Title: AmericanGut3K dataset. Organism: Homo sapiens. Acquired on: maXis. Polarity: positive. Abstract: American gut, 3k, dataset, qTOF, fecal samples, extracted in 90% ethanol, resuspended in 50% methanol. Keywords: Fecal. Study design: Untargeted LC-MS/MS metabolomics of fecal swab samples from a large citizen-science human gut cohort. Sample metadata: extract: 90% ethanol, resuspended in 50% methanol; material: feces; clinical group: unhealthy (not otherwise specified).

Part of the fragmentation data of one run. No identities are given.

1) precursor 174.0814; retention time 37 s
INTENSE (over 30%): 174.0816
MODERATE (10 to 30%): 128.0690	164.9861	155.0438	148.0754	130.0668	87.0449

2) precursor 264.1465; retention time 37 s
INTENSE (over 30%): 246.1317	200.1282	228.1176	218.1394	264.1429
MODERATE (10 to 30%): 147.0018	182.1179	174.0973	217.1347
FAINT (up to 10%): 242.0514	247.1067	122.0690	231.1858	166.0741	128.0625	132.9583	159.0603	132.0304	175.0910	247.0607	96.0418	200.9884

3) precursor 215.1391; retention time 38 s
INTENSE (over 30%): 215.1377
FAINT (up to 10%): 187.0933	197.0301	112.0748	127.0480	154.1205	196.0895	98.9774	193.0047	140.0369	172.9806

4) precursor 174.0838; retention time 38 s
INTENSE (over 30%): 174.0805
MODERATE (10 to 30%): 86.0768	140.9906	128.0781	150.0180	86.0614	128.0197	151.0419
FAINT (up to 10%): 130.0803	146.9962

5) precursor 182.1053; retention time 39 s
INTENSE (over 30%): 165.0773	119.0712	97.9687
MODERATE (10 to 30%): 113.9647	103.0409	141.9599	147.0645	159.9729	87.0468	148.0372
FAINT (up to 10%): 168.0452	149.0045	103.0218	107.0697	112.9596	82.0679	110.0591	165.0056	141.9321	166.0578	120.9163	139.9659

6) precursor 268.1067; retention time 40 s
INTENSE (over 30%): 152.0565	137.0453
MODERATE (10 to 30%): 136.0637
FAINT (up to 10%): 117.0493	99.0467	99.0306	137.0191	135.0361	138.0485	212.0759	222.1134	169.0948	179.0550	153.0429	219.1376	84.0830	95.0872	176.0714	246.0343	132.9573	162.0630	183.9671

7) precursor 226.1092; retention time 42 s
INTENSE (over 30%): 226.1084
MODERATE (10 to 30%): 124.1020	145.9400	199.1069
FAINT (up to 10%): 131.9726	161.0731	108.0453	152.0830	180.1062	209.0806	84.0806	94.0724	111.0454	174.9850	120.0826	166.9859	191.0802	109.1062	161.9671	200.0576	85.0308	125.0802

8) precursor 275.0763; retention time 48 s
INTENSE (over 30%): 159.0288
FAINT (up to 10%): 240.0827	105.0681	185.1071	130.0471	146.0923	100.9905	156.0632	238.0668	215.0933	142.0518	240.0601	250.8527	133.0193	143.0991	143.1204	166.0994	250.9366	135.0406	180.9787	125.0628	173.0746

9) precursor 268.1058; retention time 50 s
INTENSE (over 30%): 152.0571
MODERATE (10 to 30%): 153.0625	117.0540
FAINT (up to 10%): 153.0404	135.0311	182.0838	99.0446	151.0583

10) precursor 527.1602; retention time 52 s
INTENSE (over 30%): 275.0780	159.0283
MODERATE (10 to 30%): 305.1460	209.0727	263.0466	329.0956
FAINT (up to 10%): 160.0228	271.1063	279.1075	293.1204	357.4234	375.7706	310.9343	452.0368	475.1592	362.0245	349.0158	490.9314	226.0371	236.9727	253.0303	182.8854

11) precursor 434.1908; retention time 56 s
INTENSE (over 30%): 434.1891
MODERATE (10 to 30%): 153.0391
FAINT (up to 10%): 170.1041	288.0330	120.0823	193.1598	258.0663	327.6823	245.0647	121.1002	154.1264	151.0864	155.1156	169.1015	183.0141	309.1038	146.0269	375.1725	409.1111	240.1697	269.1115	320.9885

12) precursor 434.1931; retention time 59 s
INTENSE (over 30%): 434.1893
MODERATE (10 to 30%): 215.0861	222.0500	416.1918
FAINT (up to 10%): 188.0730	144.0539	306.1206	374.1594	249.0855	127.8863	272.1491	257.2013	127.0889	130.0487	150.0762	169.0988	392.1319	227.0028	347.0953	353.1920	118.0862	281.1054

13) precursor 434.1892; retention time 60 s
INTENSE (over 30%): 434.1903
MODERATE (10 to 30%): 153.0390	201.0668	167.0877	390.1776	252.1093	203.0748	223.0931	174.1107	232.1128	393.1704
FAINT (up to 10%): 152.0551	188.0730	225.0542	145.0741	166.0831	400.9526	120.0858	269.0624	306.1397	291.1849	392.1718

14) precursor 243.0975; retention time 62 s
INTENSE (over 30%): 127.0496
MODERATE (10 to 30%): 117.0532	166.0862	196.1042
FAINT (up to 10%): 184.1066	99.0476	182.0968	163.0523	99.0699	128.0562	189.0489	224.0897	146.9695	183.9882	232.0402	120.0828	225.8878	109.1023

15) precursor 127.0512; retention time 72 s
INTENSE (over 30%): 127.0509
MODERATE (10 to 30%): 84.9596	110.0154
FAINT (up to 10%): 91.0220	109.0308

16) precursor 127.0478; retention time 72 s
INTENSE (over 30%): 127.0498
MODERATE (10 to 30%): 84.9596
FAINT (up to 10%): 110.0232	111.0111	103.9522	102.9702

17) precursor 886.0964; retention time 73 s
INTENSE (over 30%): 265.0802
MODERATE (10 to 30%): 643.9952	644.0427
FAINT (up to 10%): 641.1213	805.1728	264.9833	432.9909	348.9174	667.5487	614.5366	215.0266	429.9884	497.4383	679.8547	627.1501	431.9656	599.5472	712.4932	761.9988	266.0923	228.0390	293.0853

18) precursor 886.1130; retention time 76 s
INTENSE (over 30%): 265.0754	644.0095
MODERATE (10 to 30%): 266.0771	253.1168	741.5442	462.1227
FAINT (up to 10%): 813.9957	645.0150	709.3279	512.0380	709.3801	349.7108	730.5117	281.0626	312.8873	701.1650	317.1068	374.0037	269.2154	580.1398	641.1011	777.8853

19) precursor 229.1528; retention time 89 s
INTENSE (over 30%): 229.1544
MODERATE (10 to 30%): 167.0732	193.0444	211.1425	137.9414	127.0848	141.9577	189.1312	192.1787	167.1032	182.9471	170.9159	163.9403

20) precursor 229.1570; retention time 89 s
INTENSE (over 30%): 229.1562	186.9538	198.1389	185.0915
MODERATE (10 to 30%): 192.1048	81.0329	221.8793	161.0101	210.0913	181.9463

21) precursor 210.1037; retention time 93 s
INTENSE (over 30%): 163.0937	103.0385	164.0998	87.0448
MODERATE (10 to 30%): 89.0610	191.0851	131.0689
FAINT (up to 10%): 120.0696	195.0343	133.0882	208.1042	77.0537	146.0562	121.0482	126.0856	101.0561	106.9058	151.0998	166.0007	192.1382	195.1227	97.0656

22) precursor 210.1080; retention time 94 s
INTENSE (over 30%): 163.0963	87.0458	210.1095	103.0410
MODERATE (10 to 30%): 89.0597	107.0720	164.0979	110.0627	104.0429
FAINT (up to 10%): 191.0868	147.0651	133.0869	195.1135	128.0463	184.1218	119.0730	143.0894	147.1158	144.9585	175.1240	197.1290	136.0398

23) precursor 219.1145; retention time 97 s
INTENSE (over 30%): 98.0257	116.0335	174.0228	187.9333	124.0733	204.1872	85.0648	132.9957	193.0650	90.0541	96.0795	125.0578	202.1068	217.1025	149.0362	168.9220

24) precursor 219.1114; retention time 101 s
INTENSE (over 30%): 217.1048	219.1138	98.0205	154.0374
MODERATE (10 to 30%): 112.0771	201.0868	82.0645	158.1151	155.0183

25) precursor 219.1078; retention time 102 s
INTENSE (over 30%): 219.1085	217.1055	146.0287	200.1000	103.0359
MODERATE (10 to 30%): 133.0076	201.0844	204.0959	152.0356	192.9977	134.9537	159.0802

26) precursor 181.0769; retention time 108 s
INTENSE (over 30%): 138.0683	113.9625	158.0594	157.0318	111.9671	135.0785	152.9534
MODERATE (10 to 30%): 141.9560	96.0588	97.9667	137.0954	159.9699	97.9946	139.0750	157.9703

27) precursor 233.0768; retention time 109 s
INTENSE (over 30%): 231.0823
MODERATE (10 to 30%): 207.0424	186.9290	174.0795	180.0648	216.1251	219.9512	192.1231	108.0873	138.0543

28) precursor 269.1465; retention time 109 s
INTENSE (over 30%): 269.1499
MODERATE (10 to 30%): 169.1025	162.0535
FAINT (up to 10%): 130.0904	151.0898	224.0913	166.0152	116.0704	170.9164	101.0546	191.0323	179.1078	136.0318	136.0728

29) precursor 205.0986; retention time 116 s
INTENSE (over 30%): 188.0707	146.0603
MODERATE (10 to 30%): 118.0671	205.0954	132.0801
FAINT (up to 10%): 143.0718	170.0589	144.0787	115.0535	117.0542	168.0783	158.0660	176.0644	119.0657	144.0485	121.0232	177.9723

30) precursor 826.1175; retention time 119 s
INTENSE (over 30%): 622.0283
MODERATE (10 to 30%): 188.0708	205.0963	623.0356
FAINT (up to 10%): 331.9528	146.0559	393.9722	624.0357	245.9332	353.9566	540.0037	563.0869	289.9394	558.0167	274.9401	335.1673	343.0164	414.9807	475.9898	286.9460	579.0112	287.9411

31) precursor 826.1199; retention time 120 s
INTENSE (over 30%): 622.0258	188.0713
MODERATE (10 to 30%): 205.0968	623.0292
FAINT (up to 10%): 146.0630	413.9753	144.0804	393.9722	475.9997	539.9946	210.9276	624.0263	605.9730	297.0846	261.0562	391.9727	587.1548	159.0761	191.9736	279.1276	182.0732	214.9278

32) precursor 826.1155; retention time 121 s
INTENSE (over 30%): 622.0272
MODERATE (10 to 30%): 205.0972	188.0702	623.0349	540.0071
FAINT (up to 10%): 246.9177	624.0242	415.9783	189.0754	288.9320	486.1989	319.1236	413.1327	394.9483	311.1573	332.9556	393.9672	141.0715	252.0804	438.9779	558.0043	156.8729

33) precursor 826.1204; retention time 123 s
INTENSE (over 30%): 622.0297
MODERATE (10 to 30%): 205.0978	188.0696
FAINT (up to 10%): 623.0271	540.0070	206.1035	413.9837	146.0602	624.0256	290.9267	558.0206	351.9619	477.9790	309.9558	287.9430	626.5878	352.9462

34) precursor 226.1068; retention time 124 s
INTENSE (over 30%): 226.1056
MODERATE (10 to 30%): 126.0556	184.1365	181.1024	143.0415	162.0628
FAINT (up to 10%): 101.9602	170.0690	196.1108	110.0622	103.0394	109.0747	176.0606	182.9021	209.0930	212.1306	85.1010	191.0702	162.0892	163.0975	146.0730	181.1320

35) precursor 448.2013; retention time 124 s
INTENSE (over 30%): 448.2047
MODERATE (10 to 30%): 205.0946	423.0734	432.8767	172.0617	127.0842
FAINT (up to 10%): 249.0525	265.0839	271.2103	356.0898	362.1693	139.1264	326.1117	348.0115	206.1035	246.0858	355.0396	201.0690	257.2048	336.1227	173.0425	228.0704

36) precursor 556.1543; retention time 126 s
INTENSE (over 30%): 136.0617	556.1520	81.0336
MODERATE (10 to 30%): 137.0596	554.1108	257.1013	371.1565	188.0643	127.0557	348.1117	377.4619	546.1866	283.1072
FAINT (up to 10%): 285.9563	203.0988	387.0528	161.1253	265.0804	437.1183	119.0338	323.0474	207.0746

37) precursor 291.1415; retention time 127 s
INTENSE (over 30%): 289.1747	291.1379
MODERATE (10 to 30%): 208.1406	101.0589	273.1128	189.1233	156.0074
FAINT (up to 10%): 150.0424	183.0854	245.1144	267.8873	96.0462	173.0678	176.0708	249.1220	256.0642	227.2000	168.9288	245.1687	251.1296	95.0872	170.0943

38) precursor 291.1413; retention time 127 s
INTENSE (over 30%): 289.1757	291.1404
MODERATE (10 to 30%): 101.0578	136.0636
FAINT (up to 10%): 189.1243	251.8677	132.0707	86.0972	200.0745	271.0706	137.0832	270.0640	275.1039	121.0629	183.0799	273.1270	201.1248	205.1003	101.0779	114.0744	142.9883	263.1138

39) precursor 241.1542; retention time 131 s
INTENSE (over 30%): 89.0601	133.0854	134.0886
MODERATE (10 to 30%): 90.0633	178.1166	241.1532	151.0956
FAINT (up to 10%): 179.1134	239.1467	149.1247	135.0940	150.0971	206.9344	91.0599	134.0489	83.0866	89.9624	148.0861	176.9601	150.0503	153.1008	224.0370

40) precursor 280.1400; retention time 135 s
INTENSE (over 30%): 164.0929	280.1393
FAINT (up to 10%): 165.0932	274.0015	183.1132	163.1005	261.0663	263.1855	127.0757	172.0059	263.0995	219.0940	114.0550	163.0780	234.0981	254.0462	270.0013	85.0642	204.0340	143.1200	260.1243	136.0667

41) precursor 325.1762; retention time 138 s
INTENSE (over 30%): 325.1786	225.1232	308.0300	233.0356
MODERATE (10 to 30%): 279.9976	125.0713	261.0308	260.0228	323.1324	295.0221	323.1599	310.1840	280.9991
FAINT (up to 10%): 294.9923	232.0261	227.1310	251.9993	165.0769	226.1245	246.0394	111.0162	246.1245

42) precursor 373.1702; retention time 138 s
INTENSE (over 30%): 373.1723	371.1928
MODERATE (10 to 30%): 283.1437	341.1724	281.1512	177.1183	265.1284
FAINT (up to 10%): 114.0529	288.0846	358.0128	329.1229	176.0791	178.9902	282.7846	135.0848	179.0912	242.1104	253.1321	256.0635	357.2002	111.0462	235.1203

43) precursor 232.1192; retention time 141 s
INTENSE (over 30%): 120.0657	232.1160
MODERATE (10 to 30%): 113.0607
FAINT (up to 10%): 86.0681	186.1017	214.1317	121.0728	173.0568	102.0539	179.0757	96.0435	121.9314	140.0753	83.0839	224.0493	215.0340	150.0345	207.1315	202.9660	230.1009	122.0297	128.0718

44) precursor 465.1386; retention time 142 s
INTENSE (over 30%): 465.1391
FAINT (up to 10%): 130.0844	222.0689	167.1083	463.3203	195.0638	201.1026	274.1429	344.1284	416.0516	393.2068	170.0591	259.1227	347.1689	417.1869	445.1759	188.0400	193.0094	315.1662	369.1054	237.0798	263.1052

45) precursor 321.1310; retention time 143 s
INTENSE (over 30%): 319.1362
MODERATE (10 to 30%): 321.1333
FAINT (up to 10%): 261.1312	262.1329

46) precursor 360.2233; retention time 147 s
INTENSE (over 30%): 87.0444	307.1749	89.0591
MODERATE (10 to 30%): 219.1207	129.0566	113.0612	323.1735	341.1801	133.0846	358.1524	202.1205	201.1146	308.1826	215.1361	217.1039	95.0560	131.0716	251.1795
FAINT (up to 10%): 211.1215	126.0909	138.0541	157.0890

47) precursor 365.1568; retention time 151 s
INTENSE (over 30%): 365.1567	363.1613
MODERATE (10 to 30%): 182.0821
FAINT (up to 10%): 97.1139	305.1595	169.0719	168.0665	145.0219	218.0367	277.0959	149.0275	306.1609	256.0963	301.1741	193.0681	211.1570	347.1367	282.1499	169.1011	346.1645	339.2175	252.0802

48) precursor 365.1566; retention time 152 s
INTENSE (over 30%): 363.1622
MODERATE (10 to 30%): 365.1589	305.1570
FAINT (up to 10%): 306.1618

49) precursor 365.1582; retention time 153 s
INTENSE (over 30%): 363.1626
MODERATE (10 to 30%): 305.1572	365.1627

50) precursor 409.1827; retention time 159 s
INTENSE (over 30%): 409.1843
MODERATE (10 to 30%): 407.1904
FAINT (up to 10%): 349.1810	361.1530	374.6534	275.1163	170.1069	355.0674	241.2874	235.1066	138.0523	363.0603	407.1112	239.1048	391.7324	145.0117	189.0532	325.1335	180.0145	297.1086	311.0941	326.1163

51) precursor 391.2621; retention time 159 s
INTENSE (over 30%): 372.2310	89.0600	133.0858
MODERATE (10 to 30%): 373.2339	389.2569	134.0892	177.1124
FAINT (up to 10%): 371.2263	178.1155	205.0908	90.0640	374.2360	328.2054	222.1413	284.1802	135.0915	221.1382

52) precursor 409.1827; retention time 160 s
INTENSE (over 30%): 407.1891
MODERATE (10 to 30%): 409.1855	349.1823

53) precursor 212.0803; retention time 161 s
INTENSE (over 30%): 212.0804	183.0776	161.0655
MODERATE (10 to 30%): 168.0561	126.0452
FAINT (up to 10%): 205.0142	139.0513	193.1233	148.0562	167.1159	163.0374	195.1235	147.1151	150.9705	138.0347	174.0723	146.0411	197.0190	191.1320	170.0513	188.0186	193.0975

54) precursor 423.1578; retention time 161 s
INTENSE (over 30%): 421.1680	423.1591
MODERATE (10 to 30%): 363.1627
FAINT (up to 10%): 305.1588	364.1696	233.0704

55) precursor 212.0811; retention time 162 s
INTENSE (over 30%): 212.0800	183.0802
MODERATE (10 to 30%): 161.0652	190.0692	139.0510
FAINT (up to 10%): 207.0614	174.0721	163.0323	153.0890	160.0656	155.0946	193.0863	138.1260	117.0370	89.0611	145.0173	168.0831	178.1063	159.0495	125.0596	161.0444	108.0523

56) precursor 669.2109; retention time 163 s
INTENSE (over 30%): 271.0326	399.1875	156.0110
MODERATE (10 to 30%): 103.0384	400.1945	272.0313
FAINT (up to 10%): 157.0123	273.0253	235.1155	353.1815	323.1684	279.1515	147.0654	191.0899	354.1782	525.2877	163.1000	207.1222	172.0651	289.1292	192.1038	236.1301

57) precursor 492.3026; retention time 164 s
INTENSE (over 30%): 87.0437	492.2976	439.2474	89.0607
MODERATE (10 to 30%): 177.1098	173.0802	131.0717	293.0135	133.0857	113.0585	227.1066	289.1613	263.1423	351.2064	440.2545	117.0883	455.2594	245.1391	286.1424	473.2645	265.1706
FAINT (up to 10%): 435.2228

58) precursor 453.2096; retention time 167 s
INTENSE (over 30%): 451.2149
MODERATE (10 to 30%): 453.2128	393.2094
FAINT (up to 10%): 394.2133

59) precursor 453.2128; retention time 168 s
INTENSE (over 30%): 451.2155
MODERATE (10 to 30%): 393.2102
FAINT (up to 10%): 453.2157	394.2136

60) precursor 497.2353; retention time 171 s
INTENSE (over 30%): 497.2357
FAINT (up to 10%): 495.2449	292.6768	255.1102	133.0975	460.8161	187.1046	302.0815	421.1157	148.0741	369.2348	152.1469	479.2623	237.1368	494.2232	231.0992	306.1335	222.0850	300.1905	311.1029	408.0532	138.0925

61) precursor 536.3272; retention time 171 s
INTENSE (over 30%): 536.3336	483.2802	133.0849	87.0432
MODERATE (10 to 30%): 89.0587	499.2667	534.3168	177.1145	484.2848	265.1041	175.0912	88.0502	221.1430	233.0656	533.1998	459.2786	481.2478	508.1679
FAINT (up to 10%): 113.0606	192.0853	289.1669	210.1490

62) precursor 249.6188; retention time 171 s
INTENSE (over 30%): 227.1048	233.0708	205.0922	207.0554	161.0647
MODERATE (10 to 30%): 183.0798	189.0436	163.0291	145.0172	139.0524	174.0721
FAINT (up to 10%): 196.0888	126.0426	193.0647	229.0988	89.0581	152.0619	234.0734	147.0233	247.0910	189.0982	140.0551

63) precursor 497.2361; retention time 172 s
INTENSE (over 30%): 497.2358	495.2412
FAINT (up to 10%): 437.2411	438.2430
